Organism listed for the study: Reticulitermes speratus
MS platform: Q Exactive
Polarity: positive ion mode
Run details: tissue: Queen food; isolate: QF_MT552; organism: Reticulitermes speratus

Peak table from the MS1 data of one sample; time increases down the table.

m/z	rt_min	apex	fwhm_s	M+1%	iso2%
304.1902	56.12	1.6e5	59	17	-
304.2869	56.14	5.2e4	38	-	-
260.0558	56.20	5.1e4	26	-	-
284.2951	56.25	4.5e4	312	-	-
304.2024	56.28	9.0e4	35	-	-
304.2819	56.41	8.1e4	71	-	-
287.2002	56.41	4.7e4	39	-	-
287.2724	56.43	4.3e4	43	-	-
251.1494	56.56	9.7e4	712	-	-
269.2111	56.56	8.4e4	412	-	-
468.8465	56.56	6.8e4	32	-	-
362.9909	56.56	6.6e4	48	-	-
276.1210	56.56	6.2e4	217	-	-
421.0247	56.56	5.1e4	32	-	-
555.8539	56.59	2.4e5	33	28	8
220.0393	56.59	1.9e5	241	12	-
378.9779	56.59	1.5e5	42	19	-
354.1150	56.59	1.5e5	290	-	-
393.0655	56.59	1.1e5	35	-	-
304.1787	56.59	8.5e4	43	-	-
305.2362	56.59	6.9e4	61	-	-
263.0533	56.59	6.7e4	16	-	-
553.8587	56.59	4.9e4	35	-	-
377.0185	56.59	4.2e4	37	-	-
343.2842	56.63	1.3e5	155	-	-
287.2384	56.63	1.1e5	273	-	-
371.3158	56.63	1.0e5	255	-	-
356.2792	56.63	6.7e4	24	-	-
244.1908	56.63	6.3e4	302	-	-
354.8972	56.63	5.8e4	97	-	-
278.1018	56.63	4.3e4	46	-	-
633.9580	56.66	2.1e5	47	-	-
393.2907	56.66	1.5e5	1593	-	-
235.1905	56.66	9.9e4	587	-	-
453.7843	56.66	5.0e4	40	-	-
304.2973	56.69	8.0e4	11	-	-
252.1016	56.69	4.9e4	26	-	-
304.1951	56.73	1.6e5	20	-	-
304.3072	56.73	1.5e5	29	16	-
530.9026	56.73	1.5e5	48	-	-
263.0503	56.78	9.3e4	297	-	-
532.8988	56.78	4.6e4	49	-	-
527.8592	56.82	8.4e4	40	-	-
550.8750	56.82	5.0e4	42	-	-
304.1998	56.85	1.1e5	10	-	-
304.3124	56.85	1.1e5	36	-	-
304.1802	56.85	7.0e4	12	-	-
406.9728	56.85	5.3e4	46	-	-
412.1779	56.89	4.5e4	278	-	-
569.9064	56.92	1.6e5	44	-	-
270.0681	56.92	1.5e5	369	-	-
634.9604	56.92	5.6e4	125	-	-
230.2478	56.92	4.2e4	29	-	-
470.8454	56.95	1.6e5	170	-	-
304.3022	56.95	1.5e5	46	-	-
304.3245	57.02	4.6e4	15	-	-
360.3106	57.02	4.4e4	61	-	-
263.0532	57.04	6.8e4	9	-	-
287.2002	57.04	4.7e4	38	-	-
304.2034	57.07	6.1e4	20	-	-
336.1055	57.07	5.5e4	253	-	-
400.3058	57.10	4.9e4	81	-	-
340.0631	57.19	1.3e5	247	-	-
363.1724	57.19	4.5e4	66	-	-
235.0991	57.19	4.3e4	147	-	-
304.1936	57.23	1.4e5	27	-	-
287.2085	57.26	6.6e4	15	-	-
835.2394	57.34	5.1e4	26	-	-
304.1874	57.36	1.2e5	13	-	-
399.3468	57.47	7.2e4	417	-	-
342.2639	57.47	4.2e4	24	-	-
304.1992	57.53	1.2e5	29	-	-
304.2924	57.53	7.9e4	18	-	-
228.1959	57.53	7.5e4	487	-	-
304.3132	57.53	5.7e4	16	-	-
420.9891	57.56	7.0e4	35	-	-
274.2739	57.56	5.4e4	126	-	-
305.2362	57.59	7.0e4	52	-	-
304.2870	57.65	6.2e4	80	-	-
575.9046	57.78	1.1e5	121	-	-
511.8477	57.78	7.8e4	48	-	-
529.8581	57.78	4.2e4	33	-	-
531.8535	57.82	1.2e5	66	-	-
554.8696	57.82	1.1e5	53	-	-
514.8451	57.82	6.5e4	108	31	-
467.8489	57.82	6.1e4	31	-	-
427.8146	57.82	5.8e4	18	-	-
570.9084	57.82	5.2e4	33	-	-
377.0186	57.82	5.0e4	22	-	-
313.1435	57.82	4.7e4	46	-	-
472.8410	57.85	8.0e4	25	-	-
631.9628	57.85	5.5e4	97	-	-
470.8114	57.85	4.7e4	34	-	-
630.7704	57.85	4.6e4	55	-	-
530.8699	57.88	2.2e5	195	-	-
555.8539	57.88	2.1e5	20	27	-
272.0650	57.88	6.1e4	128	-	-
528.8746	57.88	5.5e4	94	-	-
263.0533	57.88	5.0e4	29	-	-
287.2002	57.88	4.6e4	17	-	-
